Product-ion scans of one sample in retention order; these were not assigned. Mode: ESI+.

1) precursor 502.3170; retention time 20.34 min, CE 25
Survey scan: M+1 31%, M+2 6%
++, 5-30%: 167.8888	157.0869	150.0213
+++, 30-100%: 88.1127

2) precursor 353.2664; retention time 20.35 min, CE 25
++, 5-30%: 353.2653	80.9485	90.9769	156.1267
+++, 30-100%: 103.1315	102.1282

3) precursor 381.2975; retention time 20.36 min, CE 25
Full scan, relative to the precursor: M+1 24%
++, 5-30%: 79.9109	205.9034	203.6490	96.3745
+++, 30-100%: 381.2998	97.4822

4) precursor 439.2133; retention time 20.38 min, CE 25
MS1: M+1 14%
+++, 30-100%: 102.1283	88.1127

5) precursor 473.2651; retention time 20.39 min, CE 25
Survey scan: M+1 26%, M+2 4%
+++, 30-100%: 82.0669	173.9997	216.9792	327.8167	213.0863	250.1570

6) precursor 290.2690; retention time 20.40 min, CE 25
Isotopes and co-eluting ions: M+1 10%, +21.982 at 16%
+, 0-5%: 259.8410
++, 5-30%: 242.2473	122.0809
+++, 30-100%: 290.2677

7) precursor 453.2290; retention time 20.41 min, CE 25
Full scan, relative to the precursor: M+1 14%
+++, 30-100%: 102.1283

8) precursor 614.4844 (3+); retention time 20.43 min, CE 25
++, 5-30%: 1100.6431	133.0950	1063.3109	653.2015	1051.1235	137.8681	78.3545	158.3616
+++, 30-100%: 133.0867	89.0603	580.5842	415.2525	216.9224	177.1120	97.4816

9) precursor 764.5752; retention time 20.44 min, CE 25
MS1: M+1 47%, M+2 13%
+++, 30-100%: 102.1283

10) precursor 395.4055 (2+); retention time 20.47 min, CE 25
+, 0-5%: 360.3797	352.3655	522.5978	123.0920	358.3635	338.3509	97.4821	715.7214
++, 5-30%: 387.3936	337.8502	351.8654	732.7481
+++, 30-100%: 386.8922	395.4057

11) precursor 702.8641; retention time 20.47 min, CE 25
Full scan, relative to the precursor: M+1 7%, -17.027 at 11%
+, 0-5%: 89.0598	591.1809	430.9166	642.6071
++, 5-30%: 158.9643	362.9267	90.9772	294.9390
+++, 30-100%: 226.9516

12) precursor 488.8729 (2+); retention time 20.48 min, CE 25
++, 5-30%: 140.1437	97.4857	97.4802	89.2095	159.1884	102.3952	711.6432	135.6088	212.5555
+++, 30-100%: 216.9226	226.9513	580.6296	158.9639	80.9484	198.9559

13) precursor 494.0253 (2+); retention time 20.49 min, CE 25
++, 5-30%: 327.3741	97.4831	473.0070	660.6810	565.6357	141.1020	706.7337	353.3708	184.1449	456.9842	331.8495	662.6928	310.3457	494.0252	337.8505
+++, 30-100%: 282.3157	472.5046	705.7375

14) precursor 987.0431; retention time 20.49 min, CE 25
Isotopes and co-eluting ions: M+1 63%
+, 0-5%: 438.0070
++, 5-30%: 141.1023	422.4098	184.1441	404.3990	322.3473	522.5936	912.9506	139.0868	226.9516	548.6130	662.6962	687.7227
+++, 30-100%: 987.0431	660.6770	705.7355	327.3737	565.6409

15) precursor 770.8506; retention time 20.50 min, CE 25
+, 0-5%: 467.4695	140.1433	606.4242	84.0815	99.9451
++, 5-30%: 362.9266	158.9643	430.9145	294.9395	90.9774
+++, 30-100%: 226.9515

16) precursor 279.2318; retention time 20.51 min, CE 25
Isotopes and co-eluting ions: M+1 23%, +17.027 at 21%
++, 5-30%: 81.0705	261.2215	95.0861	121.1016	80.9487	243.2105	149.0235	109.1015	123.1174	93.0704	90.9771	97.0653	119.0857	133.1011	85.1018
+++, 30-100%: 279.2315

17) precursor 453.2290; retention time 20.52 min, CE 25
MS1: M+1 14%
+++, 30-100%: 102.1283

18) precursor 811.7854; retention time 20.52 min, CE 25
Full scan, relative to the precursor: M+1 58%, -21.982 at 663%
+, 0-5%: 206.0720	202.9504	202.9327	770.7697	450.4659
+++, 30-100%: 811.7856

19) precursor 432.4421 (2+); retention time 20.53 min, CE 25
+, 0-5%: 719.7434	395.3995	404.4113	141.1028	420.5543	90.9776	507.8363	227.9553	226.9520	571.6232	120.7353
++, 5-30%: 423.9294	337.8517	97.4832	733.7253	424.4290	145.1332
+++, 30-100%: 432.4424

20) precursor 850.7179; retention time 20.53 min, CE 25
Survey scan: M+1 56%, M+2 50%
++, 5-30%: 275.0929	260.1069	202.0399	226.9513	646.1899	812.4470	810.6874	178.0547	782.2983	112.9477
+++, 30-100%: 259.0982	316.1194	220.0871	850.7123

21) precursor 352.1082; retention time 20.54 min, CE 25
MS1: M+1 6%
+, 0-5%: 230.0885	312.8449
+++, 30-100%: 102.1283

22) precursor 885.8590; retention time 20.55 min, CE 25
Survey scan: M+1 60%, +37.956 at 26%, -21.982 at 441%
+, 0-5%: 685.1974	225.9322	377.3512	237.8645
++, 5-30%: 226.9507
+++, 30-100%: 885.8605

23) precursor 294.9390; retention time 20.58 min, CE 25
++, 5-30%: 149.1329	136.9946
+++, 30-100%: 90.9773	158.9644	277.2160	164.9207

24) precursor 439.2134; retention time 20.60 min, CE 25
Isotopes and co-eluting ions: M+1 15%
+, 0-5%: 106.1641	89.6846	116.7927	231.6358	100.7290
++, 5-30%: 97.4798	97.4863
+++, 30-100%: 102.1283	88.1127

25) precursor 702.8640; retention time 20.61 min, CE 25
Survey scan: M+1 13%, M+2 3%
+, 0-5%: 430.9140	362.8660	226.9286	430.8553
++, 5-30%: 362.9261	158.9643	294.9394	90.9772
+++, 30-100%: 226.9515

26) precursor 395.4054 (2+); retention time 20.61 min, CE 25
+, 0-5%: 97.4812	531.9175	408.5139	314.5131	111.9935	93.6506	118.7083
++, 5-30%: 387.3933	337.8527	522.5989
+++, 30-100%: 395.4055	386.8923

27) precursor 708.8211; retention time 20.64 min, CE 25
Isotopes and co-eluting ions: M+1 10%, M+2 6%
++, 5-30%: 504.8567	164.9211	652.3761	175.1216	96.0967	168.2044	131.1748	149.1277
+++, 30-100%: 300.8952	368.8836	436.8702	232.9083

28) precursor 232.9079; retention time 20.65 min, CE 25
+, 0-5%: 105.0705	80.8827
+++, 30-100%: 164.9206

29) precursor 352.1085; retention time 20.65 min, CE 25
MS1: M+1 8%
+, 0-5%: 97.4783	99.7651	266.7534	115.4726	158.2174
++, 5-30%: 97.4848
+++, 30-100%: 102.1282

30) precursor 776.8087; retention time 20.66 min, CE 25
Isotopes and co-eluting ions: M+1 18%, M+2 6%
++, 5-30%: 232.9079	504.8571	277.7135	261.8717	451.3690	420.1687
+++, 30-100%: 300.8952	368.8829	436.8714

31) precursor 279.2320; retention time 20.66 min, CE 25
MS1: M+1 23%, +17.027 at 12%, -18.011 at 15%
++, 5-30%: 95.0861	81.0705	135.1165	261.2204	109.1017	107.0860	135.0815	121.1016	119.0863	141.1281	164.9215	90.9768	99.0810	105.1124
+++, 30-100%: 279.2308	149.0237	80.9485

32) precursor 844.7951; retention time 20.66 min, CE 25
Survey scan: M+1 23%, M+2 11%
++, 5-30%: 232.9081	572.8445	397.8620	445.9485	519.5918	298.6899
+++, 30-100%: 300.8954	368.8823	436.8702	504.8572

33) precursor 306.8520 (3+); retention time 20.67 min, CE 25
+, 0-5%: 917.8845	364.5703	417.0014	900.4340	171.7707	191.5686	191.4885	430.3658	118.7548	150.3439	75.4613	103.4291	160.8567
++, 5-30%: 97.4827
+++, 30-100%: 164.9203	306.8522

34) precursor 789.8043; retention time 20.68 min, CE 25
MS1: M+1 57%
+, 0-5%: 548.6155	194.1301	268.2142	84.0819	522.5966	153.8077	100.0845	586.9496	182.1378
++, 5-30%: 565.6406	207.1606	123.0920	715.7205	208.1447	225.1708
+++, 30-100%: 789.8041

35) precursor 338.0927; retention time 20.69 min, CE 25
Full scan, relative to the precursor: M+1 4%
++, 5-30%: 97.4867	81.9271
+++, 30-100%: 88.1128	97.4797

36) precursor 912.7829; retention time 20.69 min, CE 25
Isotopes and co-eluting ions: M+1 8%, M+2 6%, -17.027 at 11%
++, 5-30%: 570.6683	606.5243	708.4689	609.8517	84.8733	242.8353	166.9536
+++, 30-100%: 436.8728	368.8824	300.8965	504.8559	572.8486

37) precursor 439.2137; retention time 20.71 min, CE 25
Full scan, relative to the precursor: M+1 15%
++, 5-30%: 97.4809	280.2203	104.4122
+++, 30-100%: 102.1283	88.1126

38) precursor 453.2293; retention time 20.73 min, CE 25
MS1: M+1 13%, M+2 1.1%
+++, 30-100%: 102.1283

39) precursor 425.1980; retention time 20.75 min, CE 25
++, 5-30%: 164.9662
+++, 30-100%: 88.1129	220.9351	90.9772	288.9236	102.1286	334.8244	158.9646	341.8297	134.9791

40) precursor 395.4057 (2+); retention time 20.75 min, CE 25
++, 5-30%: 149.1862
+++, 30-100%: 395.4048	386.8922	580.6218	387.3945

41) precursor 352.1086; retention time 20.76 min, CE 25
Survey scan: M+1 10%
++, 5-30%: 290.8051	290.1765
+++, 30-100%: 102.1283

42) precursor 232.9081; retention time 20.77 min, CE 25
+, 0-5%: 229.4598	217.5262	102.2647	169.7541
++, 5-30%: 97.4796
+++, 30-100%: 164.9203

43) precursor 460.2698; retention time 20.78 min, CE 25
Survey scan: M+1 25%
+++, 30-100%: 119.0854	97.4825	243.7270	196.4984	95.7668	137.8111	119.0931	126.6663	123.4508

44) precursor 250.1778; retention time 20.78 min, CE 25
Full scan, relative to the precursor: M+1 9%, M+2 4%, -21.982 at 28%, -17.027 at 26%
++, 5-30%: 91.9556	221.1589	147.0950
+++, 30-100%: 250.1784

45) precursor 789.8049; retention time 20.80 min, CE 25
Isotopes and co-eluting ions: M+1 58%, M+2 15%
+, 0-5%: 253.7734	376.3639	295.0329	451.7935	102.9688	474.5797
++, 5-30%: 208.1445	207.1612	715.7119	123.0919	565.6359	225.1708	522.5962	84.0816
+++, 30-100%: 789.8007

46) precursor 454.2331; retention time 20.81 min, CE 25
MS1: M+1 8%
++, 5-30%: 314.1950
+++, 30-100%: 102.1281	103.1314

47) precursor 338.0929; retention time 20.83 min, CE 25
++, 5-30%: 97.4817	139.1297	150.4451	214.3930	90.2719
+++, 30-100%: 88.1128

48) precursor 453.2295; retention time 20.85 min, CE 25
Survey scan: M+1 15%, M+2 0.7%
+, 0-5%: 440.0658
++, 5-30%: 316.8703
+++, 30-100%: 102.1283

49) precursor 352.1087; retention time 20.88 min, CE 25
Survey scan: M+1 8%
+, 0-5%: 164.9204	161.8909	140.0695
+++, 30-100%: 102.1283

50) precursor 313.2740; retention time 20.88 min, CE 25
+++, 30-100%: 313.2731	244.8698	81.0709	144.8798	186.9118

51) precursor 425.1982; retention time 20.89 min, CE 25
+++, 30-100%: 220.9337	88.1128	288.9226	90.9774	313.3134	115.8743	110.9727

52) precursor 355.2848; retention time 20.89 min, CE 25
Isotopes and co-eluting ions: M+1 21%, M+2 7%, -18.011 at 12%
+++, 30-100%: 145.9241	231.8553	261.4718	97.4807	197.2679

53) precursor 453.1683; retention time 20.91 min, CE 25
+, 0-5%: 98.0087	181.0160	219.7513	109.9030
++, 5-30%: 453.1678	316.8708	364.2926
+++, 30-100%: 102.1283

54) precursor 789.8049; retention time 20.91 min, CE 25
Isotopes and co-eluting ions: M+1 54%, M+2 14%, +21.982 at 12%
++, 5-30%: 207.1601	123.0919	208.1444	717.9567	494.5410	84.0816	588.7292	565.6332	557.3334	149.9933	90.9204
+++, 30-100%: 789.8009

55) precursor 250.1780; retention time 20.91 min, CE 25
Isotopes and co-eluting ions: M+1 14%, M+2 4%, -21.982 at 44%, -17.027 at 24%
++, 5-30%: 164.9209	128.1171	140.0617	117.9027	75.9047
+++, 30-100%: 250.1787

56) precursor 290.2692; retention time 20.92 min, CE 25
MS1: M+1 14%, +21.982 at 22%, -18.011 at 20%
++, 5-30%: 242.2470	238.1604	125.0446
+++, 30-100%: 290.2686

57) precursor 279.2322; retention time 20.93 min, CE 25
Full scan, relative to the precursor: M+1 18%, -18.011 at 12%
++, 5-30%: 141.1278	97.0654	135.1172	145.1023	155.1437	93.0706	243.2091	123.1163	95.0860	110.0932	185.0245	159.1163
+++, 30-100%: 279.2312	80.9484	261.2221	81.0707	121.1016

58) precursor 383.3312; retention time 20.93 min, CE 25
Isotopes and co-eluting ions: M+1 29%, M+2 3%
++, 5-30%: 368.3595	330.7162	135.8654	149.1260
+++, 30-100%: 383.3307

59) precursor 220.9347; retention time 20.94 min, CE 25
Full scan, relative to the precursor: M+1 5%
++, 5-30%: 107.0859	79.0270
+++, 30-100%: 90.9772

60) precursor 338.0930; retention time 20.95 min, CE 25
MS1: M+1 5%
++, 5-30%: 219.9891	214.2710
+++, 30-100%: 88.1127

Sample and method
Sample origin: Homo sapiens
MS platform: Thermo Q Exactive Orbitrap
Sample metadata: a blank or control run
Sample: genotype: control shRNA (shNC); extract: methanol-chloroform lipid extraction; method: positive ion mode; strain: RCC4; medium: DMEM with 10% fetal bovine serum; material: renal cancer cells
Project: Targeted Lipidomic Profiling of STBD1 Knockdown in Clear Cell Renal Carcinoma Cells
